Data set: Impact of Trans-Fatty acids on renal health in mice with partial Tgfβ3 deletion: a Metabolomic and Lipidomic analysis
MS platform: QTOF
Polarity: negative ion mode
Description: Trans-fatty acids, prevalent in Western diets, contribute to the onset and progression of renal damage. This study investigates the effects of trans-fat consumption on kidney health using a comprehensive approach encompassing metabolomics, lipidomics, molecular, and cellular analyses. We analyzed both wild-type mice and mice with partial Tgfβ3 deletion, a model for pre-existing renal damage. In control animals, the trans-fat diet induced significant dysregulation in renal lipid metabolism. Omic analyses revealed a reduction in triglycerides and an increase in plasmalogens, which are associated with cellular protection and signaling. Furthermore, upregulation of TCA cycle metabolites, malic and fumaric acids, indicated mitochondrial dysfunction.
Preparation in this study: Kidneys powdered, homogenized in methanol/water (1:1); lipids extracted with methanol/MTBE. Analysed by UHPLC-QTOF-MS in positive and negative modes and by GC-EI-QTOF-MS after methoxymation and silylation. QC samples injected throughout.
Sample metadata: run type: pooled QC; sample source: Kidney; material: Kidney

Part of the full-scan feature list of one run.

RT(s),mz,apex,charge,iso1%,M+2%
1276,220.977,3.4e3,-,-,-
1276,829.095,1.0e3,-,-,-
1276,350.861,9.9e2,-,-,-
1276,289.937,9.3e2,-,-,-
1279,151.895,1.0e3,-,-,-
1279,1258.210,1.0e3,1,105,-
1279,148.917,9.5e2,-,-,-
1280,494.876,9.8e2,-,-,-
1280,323.901,9.6e2,-,-,-
1281,329.958,9.4e2,-,-,-
1282,350.861,9.3e2,-,-,-
1283,768.709,1.3e3,1,52,-
1284,330.893,9.6e2,-,-,-
1287,188.945,1.3e3,-,-,-
1287,1273.208,1.2e3,-,-,-
1287,103.950,1.1e3,-,-,-
1287,353.857,1.0e3,-,-,-
1289,152.900,1.5e3,-,-,-
1289,233.947,9.5e2,-,-,-
1289,215.867,9.4e2,-,-,-
1290,388.874,1.3e3,-,-,-
1290,482.815,1.1e3,-,-,-
1290,505.802,1.1e3,-,-,-
1292,305.865,1.0e3,-,-,-
1292,306.911,9.3e2,-,-,-
1293,143.936,1.2e3,-,-,-
1293,440.887,1.0e3,-,-,-
1294,336.859,1.2e3,-,-,-
1294,374.984,1.1e3,-,-,-
1294,343.983,1.1e3,-,-,-
1295,1248.184,1.2e3,-,-,-
1295,250.983,1.1e3,-,-,-
1295,472.836,9.4e2,-,-,-
1298,365.889,1.2e3,-,-,-
1298,151.894,9.7e2,-,-,-
1299,204.943,1.5e3,-,-,-
1299,225.916,1.0e3,-,-,-
1299,255.940,9.2e2,-,-,-
1300,412.990,1.0e3,-,-,-
1300,147.011,9.6e2,-,-,-
1300,902.113,9.4e2,-,-,-
1301,149.907,1.1e3,-,-,-
1303,291.884,1.1e3,-,-,-
1304,188.933,1.4e3,-,-,-
1305,143.939,1.3e3,-,-,-
1305,118.943,1.3e3,-,-,-
1305,225.897,1.0e3,-,-,-
1306,263.867,2.1e3,-,-,-
1306,1274.206,1.3e3,-,-,-
1307,188.947,1.4e3,-,-,-
1307,178.951,1.2e3,-,-,-
1307,1264.180,1.1e3,-,-,-
1307,281.952,9.9e2,-,-,-
1308,327.184,9.3e2,-,-,-
1308,454.974,9.3e2,-,-,-
1310,202.936,1.7e3,-,-,-
1310,365.890,1.3e3,-,-,-
1310,412.991,9.3e2,-,-,-
1311,148.953,1.2e3,-,-,-
1311,474.842,1.0e3,-,-,-
1311,1275.205,9.9e2,-,-,-
1313,180.913,1.7e3,-,-,-
1313,144.923,1.1e3,-,-,-
1313,311.961,1.0e3,-,-,-
1315,336.871,9.5e2,-,-,-
1316,306.913,1.0e3,-,-,-
1316,200.986,9.7e2,-,-,-
1317,322.888,1.5e3,-,-,-
1317,310.991,1.1e3,-,-,-
1317,353.857,1.1e3,-,-,-
1317,924.936,9.9e2,-,-,-
1318,215.867,1.0e3,-,-,-
1318,166.923,9.4e2,-,-,-
1320,224.996,1.0e3,-,-,-
1320,233.938,9.7e2,-,-,-
1320,489.829,9.4e2,-,-,-
1321,188.933,1.7e3,-,-,-
1321,188.947,1.3e3,-,-,-
1321,1272.207,1.2e3,-,-,-
1322,116.986,1.3e3,-,-,-
1322,582.879,1.2e3,-,-,-
1322,508.875,1.1e3,-,-,-
1323,217.952,9.4e2,-,-,-
1324,340.984,1.4e3,-,-,-
1324,336.875,1.1e3,-,-,-
1324,219.951,9.5e2,-,-,-
1325,295.990,1.1e3,-,-,-
1325,618.785,9.5e2,-,-,-
1326,305.862,1.1e3,-,-,-
1326,151.895,1.1e3,-,-,-
1326,301.932,9.8e2,-,-,-
1327,704.974,9.3e2,-,-,-
1328,290.986,1.2e3,-,-,-
1329,196.920,1.1e3,-,-,-
1329,319.890,1.1e3,-,-,-
1329,276.899,1.0e3,-,-,-
1330,278.987,2.8e3,-,-,-
1330,1263.185,1.1e3,-,-,-
1330,505.802,1.0e3,-,-,-
1330,350.861,9.4e2,-,-,-
1331,222.950,1.3e3,-,-,-
1331,336.869,1.2e3,-,-,-
1332,160.976,1.7e3,-,-,-
1332,291.884,1.1e3,-,-,-
1333,203.940,1.1e3,-,-,-
1333,148.917,1.1e3,-,-,-
1333,1265.179,9.7e2,-,-,-
1334,219.967,1.5e3,-,-,-
1334,269.131,1.0e3,-,-,-
1334,384.863,1.0e3,-,-,-
1337,295.991,1.1e3,-,-,-
1338,303.862,1.0e3,-,-,-
1339,1322.204,9.5e2,1,87,-
1339,804.969,9.2e2,-,-,-
1340,208.984,1.6e3,-,-,-
1340,303.882,1.0e3,-,-,-
1340,340.857,9.8e2,-,-,-
1341,110.978,1.7e3,-,-,-
1342,416.848,9.4e2,-,-,-
1343,295.988,1.0e3,-,-,-
1343,372.900,9.5e2,-,-,-
1344,398.883,1.2e3,-,-,-
1345,207.921,1.1e3,-,-,-
1346,104.996,1.3e3,-,-,-
1346,822.948,1.2e3,-,-,-
1346,353.857,1.1e3,-,-,-
1346,796.739,1.1e3,-,-,-
1347,424.984,1.4e3,-,-,-
1347,324.889,1.2e3,-,-,-
1347,472.969,1.1e3,-,-,-
1347,704.972,1.1e3,-,-,-
1347,229.916,1.0e3,-,-,-
1347,124.935,9.7e2,-,-,-
1348,144.992,2.5e3,-,-,-
1349,596.977,1.2e3,-,-,-
1349,305.862,1.1e3,-,-,-
1349,372.975,9.5e2,-,-,-
1350,404.977,1.4e3,-,-,-
1350,174.997,1.1e3,-,-,-
1350,148.951,9.7e2,-,-,-
1351,336.866,1.4e3,-,-,-
1351,450.978,1.0e3,-,-,-
1352,576.972,1.8e3,-,-,-
1352,97.946,1.2e3,-,-,-
1352,454.975,1.1e3,-,-,-
1352,666.837,9.6e2,-,-,-
1352,290.986,9.6e2,-,-,-
1353,270.979,1.4e3,-,-,-
1353,530.866,9.7e2,-,-,-
1354,304.983,1.8e3,-,-,-
1354,428.977,1.4e3,-,-,-
1354,188.933,1.3e3,-,-,-
1354,410.987,1.2e3,-,-,-
1354,343.983,1.0e3,-,-,-
1355,154.992,1.9e3,-,-,-
1355,92.902,1.0e3,-,-,-
1355,256.934,1.0e3,-,-,-
1355,644.851,9.5e2,-,-,-
1356,142.993,3.1e3,-,-,-
1356,328.982,2.2e3,-,-,-
1356,524.976,1.6e3,-,-,-
1356,260.996,1.1e3,-,-,-
1356,476.980,1.1e3,-,-,-
1356,308.859,1.1e3,-,-,-
1356,233.939,9.3e2,-,-,-
1356,590.970,9.2e2,-,-,-
1357,258.982,1.6e3,-,-,-
1357,121.029,1.5e3,-,-,-
1357,790.958,1.2e3,-,-,-
1357,260.916,1.2e3,-,-,-
1357,890.950,1.1e3,-,-,-
1357,274.993,1.1e3,-,-,-
1357,640.967,9.2e2,-,-,-
1358,224.996,1.4e3,-,-,-
1358,412.986,1.2e3,-,-,-
1358,236.947,1.2e3,-,-,-
1358,772.951,1.2e3,-,-,-
1358,622.963,1.0e3,-,-,-
1358,511.819,9.3e2,-,-,-
1359,244.985,2.7e3,-,-,-
1359,324.993,1.1e3,-,-,-
1359,654.972,9.2e2,-,-,-
1360,228.990,2.1e3,-,-,-
1360,378.981,1.8e3,-,-,-
1360,740.961,1.2e3,-,-,-
1360,422.972,1.1e3,-,-,-
1360,578.969,9.6e2,-,-,-
1361,254.986,2.3e3,-,-,-
1361,526.976,1.3e3,-,-,-
1361,696.968,1.3e3,-,-,-
1361,336.878,1.2e3,-,-,-
1361,472.835,1.1e3,-,-,-
1361,367.905,1.1e3,-,-,-
1361,371.901,9.4e2,-,-,-
1362,344.979,2.6e3,-,-,-
1362,474.980,1.5e3,-,-,-
1362,264.998,1.2e3,-,-,-
1362,754.972,1.1e3,-,-,-
1362,478.975,1.1e3,-,-,-
1362,678.964,9.9e2,-,-,-
1362,690.964,9.8e2,-,-,-
1363,562.968,2.7e3,-,-,-
1363,93.035,1.7e3,-,-,-
1363,656.963,1.3e3,-,-,-
1363,495.973,1.2e3,-,-,-
1363,528.972,9.5e2,-,-,-
1363,588.973,9.1e2,-,-,-
1364,610.974,2.1e3,-,-,-
1364,574.968,1.7e3,-,-,-
1364,660.971,1.5e3,-,-,-
1364,200.986,1.3e3,-,-,-
1364,722.955,1.2e3,-,-,-
1364,233.945,1.1e3,-,-,-
1364,840.954,1.1e3,-,-,-
1364,1012.926,9.4e2,-,-,-
1365,794.621,3.2e3,1,60,-
1365,550.973,2.8e3,-,-,-
1365,712.956,2.5e3,-,-,-
1365,676.966,2.4e3,-,-,-
1365,218.986,2.1e3,-,-,-
1365,706.959,1.7e3,-,-,-
1365,510.981,1.7e3,-,-,-
1365,710.968,1.3e3,-,-,-
1365,606.966,1.2e3,-,-,-
1365,912.938,1.0e3,-,-,-
1365,217.952,9.8e2,-,-,-
1365,962.933,9.2e2,-,-,-
1365,632.971,9.2e2,-,-,-
1366,642.960,3.2e3,-,-,-
1366,612.964,2.9e3,-,-,-
1366,692.957,2.6e3,-,-,-
1366,726.962,2.4e3,-,-,-
1366,560.978,1.8e3,-,-,-
1366,354.980,1.8e3,-,-,-
1366,460.985,1.8e3,-,-,-
1366,374.986,1.5e3,-,-,-
1366,672.958,1.4e3,-,-,-
1366,746.964,1.3e3,-,-,-
1366,796.960,1.2e3,-,-,-
1366,181.992,1.2e3,-,-,-
1366,362.984,1.0e3,-,-,-
1367,600.969,3.7e3,-,-,-
1367,650.966,3.6e3,-,-,-
1367,662.961,3.0e3,-,-,-
1367,762.950,2.0e3,-,-,-
1367,500.976,1.9e3,-,-,-
1367,624.962,1.8e3,-,-,-
1367,572.964,9.7e2,-,-,-
1367,269.131,9.7e2,-,-,-
1368,626.969,2.3e3,-,-,-
1368,756.955,1.5e3,-,-,-
1368,116.986,1.2e3,-,-,-
1368,117.936,9.6e2,-,-,-
1368,522.971,9.4e2,-,-,-
1368,262.911,9.2e2,-,-,-
1369,231.989,2.9e3,-,-,-
1369,512.972,2.4e3,-,-,-
1369,462.976,1.9e3,-,-,-
1369,148.949,9.3e2,-,-,-
1370,674.956,2.1e3,-,-,-
1371,392.879,9.2e2,-,-,-
1371,272.866,9.2e2,-,-,-
1372,724.951,2.2e3,-,-,-
1372,188.948,1.6e3,-,-,-
1372,344.864,1.0e3,-,-,-
1372,224.965,9.8e2,-,-,-
1372,308.906,9.5e2,-,-,-
1373,812.945,1.7e3,-,-,-
1373,296.990,1.5e3,-,-,-
1373,305.862,1.3e3,-,-,-
1373,872.944,1.0e3,-,-,-
1374,188.945,1.7e3,-,-,-
1374,806.959,1.1e3,-,-,-
1375,170.988,1.6e3,-,-,-
1375,200.940,1.0e3,-,-,-
1375,393.980,9.9e2,-,-,-
1376,172.867,1.5e3,-,-,-
1376,191.001,1.0e3,-,-,-
1376,148.953,9.5e2,-,-,-
1376,336.877,9.4e2,-,-,-
1377,172.991,1.5e3,-,-,-
1377,384.862,1.0e3,-,-,-
1379,270.977,1.3e3,-,-,-
1379,236.929,1.2e3,-,-,-
1379,303.881,1.1e3,-,-,-
1379,233.946,1.1e3,-,-,-
1381,336.860,1.4e3,-,-,-
1381,260.915,1.1e3,-,-,-
1383,350.858,1.0e3,-,-,-
1385,336.875,1.2e3,-,-,-
1385,521.991,1.2e3,-,-,-
1385,374.954,1.1e3,-,-,-
1385,262.913,9.6e2,-,-,-
1386,268.983,1.3e3,-,-,-
1386,804.970,1.1e3,-,-,-
1387,681.960,3.5e3,-,-,-
1388,308.859,1.0e3,-,-,-
1389,233.930,1.1e3,-,-,-
1389,124.935,1.0e3,-,-,-
1390,505.803,1.1e3,-,-,-
1392,110.978,1.9e3,-,-,-
1392,624.800,9.3e2,-,-,-
1393,165.979,9.3e2,-,-,-
1394,700.962,2.9e3,-,-,-
1394,219.966,1.4e3,-,-,-
1394,264.999,1.0e3,-,-,-
1394,204.955,1.0e3,-,-,-
1396,336.858,1.3e3,-,-,-
1397,254.935,1.8e3,-,-,-
1397,144.923,1.2e3,-,-,-
1397,281.951,9.6e2,-,-,-
1399,398.884,1.4e3,-,-,-
1399,854.965,1.0e3,-,-,-
1399,350.861,9.9e2,-,-,-
1401,776.959,1.8e3,-,-,-
1401,1094.929,9.2e2,-,-,-
1402,191.931,1.6e3,-,-,-
1403,574.969,9.5e2,-,-,-
1404,217.952,1.2e3,-,-,-
1404,267.934,1.0e3,-,-,-
1404,84.939,9.2e2,-,-,-
1405,340.857,1.2e3,-,-,-
1405,224.997,1.1e3,-,-,-
1406,207.920,1.1e3,-,-,-
1407,666.837,1.3e3,-,-,-
1407,255.008,9.8e2,-,-,-
1407,489.828,9.3e2,-,-,-
1407,165.979,9.1e2,-,-,-
1408,270.973,9.2e2,-,-,-
1409,341.109,1.6e3,-,-,-
1410,676.793,9.3e2,-,-,-
1412,188.947,1.5e3,-,-,-
1413,305.862,9.8e2,-,-,-
1414,219.951,1.2e3,-,-,-
1414,511.820,1.1e3,-,-,-
1414,376.928,9.8e2,-,-,-
1416,291.883,1.1e3,-,-,-
1416,411.880,1.0e3,-,-,-
1416,256.933,9.4e2,-,-,-
1416,397.227,9.2e2,-,-,-
1417,336.868,1.2e3,-,-,-
1417,384.862,1.0e3,-,-,-
1419,188.933,1.6e3,-,-,-
1419,233.939,9.2e2,-,-,-
1420,224.965,9.7e2,-,-,-
1422,305.865,1.1e3,-,-,-
1423,143.938,1.5e3,-,-,-
1423,188.942,1.5e3,-,-,-
1423,97.946,1.4e3,-,-,-
1423,229.916,1.0e3,-,-,-
1424,160.976,2.2e3,-,-,-
1424,371.901,1.1e3,-,-,-
1426,225.897,1.0e3,-,-,-
1426,734.825,9.9e2,-,-,-
1427,507.874,1.1e3,-,-,-
1428,330.896,1.4e3,-,-,-
1433,143.941,1.2e3,-,-,-
1433,482.814,1.1e3,-,-,-
1433,233.945,1.0e3,-,-,-
1434,250.940,9.9e2,-,-,-
1434,165.979,9.2e2,-,-,-
1437,207.919,1.1e3,-,-,-
1438,336.859,1.2e3,-,-,-
1438,143.949,1.0e3,-,-,-
1439,416.848,9.8e2,-,-,-
1439,804.967,9.1e2,-,-,-
1440,143.937,1.3e3,-,-,-
1440,303.882,1.1e3,-,-,-
1440,468.831,9.2e2,-,-,-
1441,98.939,1.8e3,-,-,-
1442,188.933,1.4e3,-,-,-
1442,185.924,9.3e2,-,-,-
1443,131.968,9.4e2,-,-,-
1444,188.947,1.7e3,-,-,-
1444,303.861,9.4e2,-,-,-
1446,507.873,1.1e3,-,-,-
1446,173.909,1.1e3,-,-,-
1447,846.958,9.5e2,-,-,-
1448,160.976,2.0e3,-,-,-
1449,233.931,1.3e3,-,-,-
1449,270.977,9.2e2,-,-,-
1450,327.185,1.1e3,-,-,-
1451,116.986,1.5e3,-,-,-
1452,588.896,1.4e3,-,-,-
1452,233.943,1.2e3,-,-,-
1453,750.958,2.6e3,-,-,-
1454,392.886,1.0e3,-,-,-
1454,256.893,9.2e2,-,-,-
1455,248.937,1.0e3,-,-,-
1455,718.853,9.4e2,-,-,-
1456,272.960,9.2e2,-,-,-
1457,336.859,1.2e3,-,-,-
1457,270.977,1.0e3,-,-,-
1457,113.941,1.0e3,-,-,-
1457,336.878,9.8e2,-,-,-
1458,656.883,1.1e3,-,-,-
1459,324.888,1.5e3,-,-,-
1459,151.896,1.1e3,-,-,-
1459,464.877,9.6e2,-,-,-
1461,319.890,1.2e3,-,-,-
